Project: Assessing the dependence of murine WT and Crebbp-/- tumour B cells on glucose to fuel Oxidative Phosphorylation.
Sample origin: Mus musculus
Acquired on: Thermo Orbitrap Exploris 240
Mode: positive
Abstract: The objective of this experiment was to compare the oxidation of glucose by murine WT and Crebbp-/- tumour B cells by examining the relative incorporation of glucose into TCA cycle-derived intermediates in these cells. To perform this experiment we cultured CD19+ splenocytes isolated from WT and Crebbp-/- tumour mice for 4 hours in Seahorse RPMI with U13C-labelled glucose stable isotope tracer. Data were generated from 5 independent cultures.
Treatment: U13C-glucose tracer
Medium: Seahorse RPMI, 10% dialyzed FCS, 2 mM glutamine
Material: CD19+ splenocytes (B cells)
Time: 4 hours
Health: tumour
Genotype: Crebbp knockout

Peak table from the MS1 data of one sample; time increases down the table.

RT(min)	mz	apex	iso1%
1.31	87.287	6.5e5	-
1.31	727.548	6.4e5	-
1.31	90.179	6.3e5	-
1.31	558.421	4.8e5	-
1.31	184.073	4.5e5	-
1.31	628.184	4.4e5	-
1.31	766.605	3.8e5	-
1.31	415.342	3.4e5	-
1.31	804.591	3.3e5	-
1.31	410.348	3.2e5	-
1.31	78.504	3.1e5	-
1.31	90.066	3.1e5	-
1.31	90.401	2.4e5	-
1.31	92.958	2.3e5	-
1.31	82.515	2.2e5	-
1.31	764.559	2.2e5	-
1.31	190.398	2.2e5	-
1.33	839.636	1.1e6	-
1.33	82.956	1.1e6	-
1.33	774.602	1.0e6	-
1.33	739.587	8.6e5	-
1.33	81.507	8.4e5	-
1.33	766.576	8.3e5	63
1.33	572.437	7.2e5	-
1.33	860.618	7.0e5	-
1.33	742.574	6.9e5	59
1.33	528.411	6.6e5	-
1.33	586.453	6.1e5	-
1.33	374.307	5.9e5	-
1.33	84.844	5.9e5	-
1.33	87.175	5.5e5	-
1.33	313.274	5.4e5	-
1.33	425.775	5.2e5	40
1.33	84.733	5.2e5	-
1.33	514.396	4.8e5	-
1.33	396.332	4.7e5	-
1.33	790.576	4.5e5	65
1.33	542.427	4.5e5	-
1.33	149.023	4.4e5	-
1.33	449.186	4.0e5	-
1.33	716.559	3.9e5	-
1.33	87.399	3.8e5	-
1.33	863.635	3.7e5	-
1.33	81.954	3.6e5	-
1.33	82.732	3.6e5	-
1.33	84.062	3.6e5	-
1.33	678.507	3.6e5	-
1.33	820.585	3.5e5	-
1.33	189.644	3.2e5	-
1.33	92.510	3.1e5	-
1.33	537.166	2.9e5	-
1.33	81.171	2.2e5	-
1.33	84.956	2.0e5	-
1.33	87.624	1.9e5	-
1.33	183.140	1.8e5	-
1.34	484.385	8.5e5	-
1.34	440.358	6.8e5	-
1.34	704.559	6.1e5	-
1.34	498.400	5.2e5	-
1.34	295.118	4.3e5	-
1.34	822.601	4.3e5	63
1.34	454.374	4.3e5	-
1.34	630.479	4.2e5	-
1.34	825.656	3.8e5	-
1.34	382.317	3.6e5	-
1.34	784.635	3.2e5	-
1.34	402.339	3.2e5	-
1.34	86.952	3.1e5	-
1.34	375.311	2.9e5	-
1.34	135.080	2.9e5	-
1.34	388.197	2.9e5	-
1.34	196.147	2.4e5	-
1.34	89.954	2.2e5	-
1.34	88.514	2.1e5	-
1.34	371.101	2.0e5	-
1.36	279.159	1.1e6	-
1.36	373.295	9.0e5	29
1.36	814.634	7.7e5	-
1.36	359.316	5.2e5	-
1.36	458.235	5.1e5	-
1.36	841.644	4.5e5	-
1.36	679.570	4.4e5	62
1.36	426.343	4.3e5	-
1.36	798.599	4.0e5	-
1.36	413.307	3.9e5	-
1.36	760.644	3.6e5	50
1.36	81.731	3.4e5	-
1.36	750.620	3.1e5	-
1.36	119.087	2.9e5	-
1.36	87.623	2.2e5	-
1.37	450.379	1.1e6	37
1.37	119.085	9.6e5	-
1.37	701.560	8.7e5	67
1.37	397.201	5.9e5	-
1.37	719.561	5.8e5	-
1.37	470.369	5.5e5	-
1.37	691.530	5.4e5	-
1.37	473.265	3.9e5	-
1.37	748.587	3.3e5	-
1.37	433.353	3.2e5	-
1.37	108.060	2.9e5	-
1.37	87.398	2.4e5	-
1.37	259.191	2.2e5	-
1.37	331.002	2.2e5	-
1.37	769.506	2.1e5	-
1.37	90.291	2.0e5	-
1.39	82.956	1.1e6	-
1.39	814.688	1.1e6	38
1.39	376.342	7.4e5	-
1.39	824.652	7.3e5	-
1.39	387.193	6.7e5	-
1.39	785.652	5.9e5	-
1.39	775.605	5.7e5	-
1.39	798.533	5.5e5	57
1.39	760.540	5.5e5	-
1.39	702.544	5.2e5	-
1.39	83.068	5.1e5	-
1.39	329.005	4.9e5	-
1.39	78.175	4.9e5	-
1.39	404.220	4.0e5	-
1.39	226.994	4.0e5	-
1.39	405.321	3.9e5	-
1.39	190.148	3.6e5	-
1.39	675.544	3.5e5	-
1.39	659.546	3.4e5	-
1.39	87.511	2.5e5	-
1.39	103.803	2.4e5	-
1.39	700.590	2.3e5	-
1.39	79.842	2.1e5	-
1.40	770.502	1.1e6	37
1.40	732.615	1.0e6	-
1.40	79.401	8.5e5	-
1.40	387.311	8.5e5	-
1.40	460.270	8.2e5	27
1.40	700.528	3.3e5	-
1.40	357.300	3.1e5	-
1.40	366.321	2.5e5	-
1.40	689.560	2.5e5	-
1.40	846.443	2.2e5	-
1.40	441.208	2.1e5	-
1.40	78.287	2.0e5	-
1.42	348.311	9.1e5	-
1.42	720.592	9.0e5	59
1.42	423.351	5.0e5	-
1.42	779.542	2.6e5	-
1.43	327.008	6.3e5	-
1.43	652.412	5.1e5	-
1.43	435.247	4.2e5	-
1.43	183.078	4.0e5	-
1.43	437.194	3.6e5	-
1.43	791.626	3.2e5	-
1.43	527.380	2.8e5	-
1.43	239.128	2.6e5	-
1.43	163.075	2.3e5	-
1.43	149.023	2.2e5	-
1.43	740.465	2.0e5	-
1.43	707.597	1.8e5	-
1.45	76.286	1.0e6	-
1.45	331.284	8.9e5	-
1.45	783.637	4.7e5	-
1.45	732.589	4.1e5	-
1.45	83.068	3.9e5	-
1.45	76.398	3.9e5	-
1.45	696.438	3.0e5	-
1.45	729.591	3.0e5	-
1.45	299.269	3.0e5	-
1.45	544.340	2.5e5	-
1.46	228.196	1.0e6	-
1.46	564.359	1.0e6	33
1.46	207.159	9.5e5	-
1.46	608.386	8.5e5	28
1.46	744.643	6.0e5	-
1.46	158.154	3.6e5	-
1.46	79.512	3.5e5	-
1.46	733.618	3.5e5	-
1.46	786.651	3.3e5	-
1.46	224.186	2.9e5	-
1.46	200.165	1.8e5	-
1.46	79.290	1.8e5	-
1.46	857.589	1.7e5	-
1.48	426.358	1.1e6	31
1.48	658.542	6.1e5	-
1.48	538.387	4.3e5	-
1.48	454.293	4.0e5	-
1.48	243.685	3.6e5	-
1.48	546.354	3.3e5	-
1.48	510.392	2.9e5	-
1.48	76.175	2.1e5	-
1.48	478.327	1.7e5	-
1.49	226.180	8.7e5	-
1.49	163.133	8.0e5	-
1.49	428.374	7.0e5	30
1.49	651.539	3.6e5	-
1.49	440.314	2.7e5	-
1.49	550.387	2.3e5	-
1.49	377.346	1.7e5	-
1.51	244.191	1.0e6	-
1.51	482.324	9.6e5	31
1.51	398.327	8.0e5	28
1.51	480.345	5.5e5	-
1.51	815.636	5.1e5	-
1.51	508.376	5.0e5	38
1.51	466.329	3.2e5	-
1.51	494.324	2.8e5	-
1.51	399.358	2.7e5	-
1.51	211.133	1.9e5	-
1.51	124.085	1.7e5	-
1.51	534.312	1.6e5	-
1.53	438.298	3.0e5	-
1.54	179.128	1.1e6	-
1.54	371.327	7.4e5	-
1.54	300.290	4.5e5	-
1.54	226.144	4.0e5	-
1.54	272.258	3.5e5	-
1.54	196.154	2.9e5	-
1.54	197.117	1.6e5	-
1.56	193.144	7.0e5	-
1.56	416.337	6.3e5	-
1.56	401.248	3.0e5	-
1.56	172.133	2.8e5	-
1.56	180.102	2.7e5	-
1.56	253.155	2.3e5	-
1.56	301.285	2.3e5	-
1.56	240.232	2.1e5	-
1.56	208.133	1.2e5	-
1.57	165.112	1.2e6	-
1.57	358.207	1.0e6	-
1.57	402.234	7.2e5	-
1.57	315.264	7.0e5	-
1.57	313.176	5.6e5	-
1.57	446.260	5.6e5	-
1.57	344.280	4.5e5	-
1.57	182.139	3.9e5	-
1.57	388.306	3.8e5	-
1.57	183.102	3.1e5	-
1.57	707.428	2.8e5	-
1.57	468.309	2.7e5	-
1.57	146.118	2.5e5	-
1.57	288.144	2.4e5	-
1.57	547.357	1.6e5	-
1.59	195.123	1.2e6	-
1.59	228.123	1.0e6	-
1.59	314.181	9.4e5	-
1.59	505.222	9.1e5	35
1.59	192.159	9.0e5	-
1.59	260.186	7.6e5	-
1.59	394.190	5.1e5	-
1.59	518.322	5.0e5	-
1.59	380.174	4.3e5	-
1.59	188.128	4.1e5	-
1.59	167.107	2.5e5	-
1.59	288.217	2.5e5	-
1.59	312.144	2.2e5	-
1.59	226.107	1.7e5	-
1.59	785.320	1.6e5	-
1.59	206.139	1.5e5	-
1.59	199.133	1.4e5	-
1.59	198.112	1.4e5	-
1.59	232.118	1.4e5	-
1.59	480.316	1.1e5	-
1.60	304.212	1.1e6	-
1.60	110.065	6.3e5	-
1.60	280.121	5.5e5	-
1.60	578.274	5.4e5	31
1.60	186.112	3.8e5	-
1.60	438.179	3.4e5	-
1.60	330.155	3.4e5	-
1.60	198.124	3.0e5	-
1.60	410.184	2.9e5	-
1.60	518.275	2.7e5	-
1.60	524.216	2.4e5	-
1.60	452.285	1.9e5	-
1.60	246.134	1.8e5	-
1.60	245.150	1.8e5	-
1.60	174.055	1.7e5	-
1.60	216.123	1.6e5	-
1.60	585.317	1.6e5	-
1.60	224.128	1.6e5	-
1.60	521.217	1.5e5	-
1.60	770.684	1.2e5	-
1.62	385.197	3.6e5	-
1.62	210.112	2.8e5	-
1.62	102.055	2.0e5	-
1.62	396.169	1.8e5	-
1.62	439.211	1.4e5	-
1.62	227.175	1.4e5	-
1.62	142.086	1.3e5	-
1.62	659.288	1.2e5	-
1.62	157.097	1.0e5	-
1.63	353.266	3.0e5	-
1.63	246.170	2.9e5	-
1.63	168.123	2.1e5	-
1.63	867.341	1.8e5	-
1.63	381.298	1.7e5	-
1.63	97.991	1.7e5	-
1.63	317.171	1.1e5	-
1.63	261.160	1.1e5	-
1.65	186.124	1.1e6	15
1.65	220.118	1.0e6	11
1.65	212.088	1.0e6	-
1.65	187.108	2.0e5	-
1.65	212.052	1.8e5	-
1.65	120.066	1.6e5	-
1.65	300.645	1.1e5	-
1.65	96.064	1.1e5	-
1.65	158.081	9.4e4	-
1.66	214.099	1.1e6	12
1.66	212.100	9.2e5	-
1.66	151.097	5.8e5	-
1.66	231.134	3.4e5	-
1.66	216.066	2.7e5	-
1.66	421.200	1.8e5	-
1.66	615.262	1.8e5	-
1.66	291.640	1.7e5	-
1.66	113.090	1.3e5	-
1.66	171.108	1.2e5	-
1.66	169.097	1.0e5	-
1.66	229.118	8.8e4	-
1.66	786.652	7.5e4	-
1.66	112.076	6.3e4	-
1.68	86.060	3.8e5	-
1.68	160.097	2.0e5	-
1.68	386.378	1.8e5	-
1.68	193.095	1.7e5	-
1.68	299.160	1.6e5	-
1.68	130.086	1.3e5	-
1.68	401.195	1.2e5	-
1.68	252.049	1.2e5	-
1.68	447.692	1.2e5	-
1.68	791.627	1.2e5	-
1.68	384.213	1.1e5	-
1.68	202.107	1.1e5	-
1.68	251.054	1.0e5	-
1.68	109.076	1.0e5	-
1.68	429.198	8.6e4	-
1.68	282.279	8.1e4	-
1.69	276.181	9.2e5	15
1.69	232.154	4.4e5	-
1.69	212.078	1.2e5	-
1.69	123.040	1.1e5	-
1.69	139.018	1.0e5	-
1.69	662.572	8.2e4	-
1.69	227.139	7.7e4	-
1.69	728.560	5.9e4	-
1.71	118.086	1.1e6	-
1.71	382.201	8.1e5	19
1.71	143.082	9.0e4	-
1.73	250.051	1.2e6	-
1.73	172.097	9.5e5	11
1.73	425.179	2.7e5	-
1.73	657.256	2.6e5	-
1.73	152.047	1.4e5	-
1.73	113.071	1.3e5	-
1.73	613.866	1.3e5	96
1.73	427.154	1.2e5	-
1.73	592.386	9.4e4	-
1.73	634.271	9.0e4	-
1.73	317.154	6.5e4	-
1.73	203.085	5.8e4	-
1.74	144.982	1.7e5	-
1.74	156.081	1.6e5	-
1.74	405.173	1.1e5	-
1.74	256.059	9.3e4	-
1.74	656.755	7.1e4	-
1.76	290.123	1.5e5	-
1.76	212.139	1.4e5	-
1.76	212.109	1.4e5	-
1.76	658.248	1.3e5	-
1.76	128.082	1.2e5	-
1.77	550.709	2.6e5	40
1.77	212.084	2.4e5	-
1.77	212.108	2.2e5	-
1.77	188.092	1.1e5	-
1.77	275.091	8.8e4	-
1.77	290.035	8.7e4	-
1.77	223.116	6.6e4	-
1.77	114.055	5.5e4	-
1.77	638.243	5.5e4	-
1.77	864.648	5.4e4	-
1.79	315.159	1.2e6	14
1.79	656.253	1.0e6	-
1.79	212.104	4.0e5	-
1.79	339.621	3.5e5	-
1.79	212.112	1.4e5	-
1.79	564.355	8.2e4	-
1.79	840.575	7.7e4	-
1.79	235.077	6.7e4	-
1.80	323.175	1.3e5	-
1.80	551.708	6.5e4	-
1.80	98.071	5.7e4	-
1.82	291.069	1.0e5	-
1.82	236.081	9.3e4	-
1.83	212.089	7.4e5	-
1.83	461.139	2.1e5	-
1.83	388.342	1.1e5	-
1.83	212.034	1.1e5	-
1.83	166.975	8.9e4	-
1.83	299.258	6.8e4	-
1.83	799.638	5.4e4	-
1.85	110.060	1.3e5	-
